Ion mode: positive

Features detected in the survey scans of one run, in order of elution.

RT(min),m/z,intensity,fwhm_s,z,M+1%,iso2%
15.45,526.535,3.4e1,8,-,-,-
15.45,138.980,3.3e1,5,-,-,-
15.45,622.613,3.3e1,8,-,-,-
15.45,572.522,2.0e1,11,-,-,-
15.45,110.978,9.7e0,6,-,-,-
15.45,169.982,5.1e0,3,-,-,-
15.46,596.616,3.7e1,4,-,-,-
15.46,510.494,3.6e1,8,-,-,-
15.46,512.520,3.2e1,8,-,-,-
15.46,453.785,2.8e1,6,-,-,-
15.46,686.671,1.9e1,5,-,-,-
15.47,537.527,2.5e1,7,-,-,-
15.47,927.238,2.0e1,5,-,-,-
15.47,156.995,1.9e1,5,-,-,-
15.47,295.902,8.1e0,5,-,-,-
15.47,610.620,2.8e1,11,-,-,-
15.47,100.959,1.7e1,5,-,-,-
15.48,498.502,2.9e1,5,-,-,-
15.48,579.578,2.9e1,5,-,-,-
15.48,535.509,1.9e1,4,-,-,-
15.48,615.565,1.7e1,4,-,-,-
15.48,647.626,1.6e1,7,-,-,-
15.48,813.173,9.1e0,3,-,-,-
15.48,641.663,5.1e0,4,-,-,-
15.49,622.636,4.6e1,5,-,-,-
15.49,574.520,2.8e1,5,-,-,-
15.49,658.628,2.1e1,7,-,-,-
15.49,511.513,1.6e1,4,-,-,-
15.49,113.520,1.2e1,6,-,-,-
15.49,246.890,1.1e1,3,-,-,-
15.50,498.512,3.0e1,5,-,-,-
15.50,546.507,2.2e1,4,-,-,-
15.50,575.517,2.0e1,4,-,-,-
15.50,300.902,1.4e1,2,-,-,-
15.50,587.529,1.3e1,9,-,-,-
15.50,486.497,1.2e1,4,-,-,-
15.50,102.510,8.7e0,7,-,-,-
15.51,534.504,3.1e1,3,-,-,-
15.51,565.558,3.0e1,7,-,-,-
15.51,256.917,1.4e1,3,-,-,-
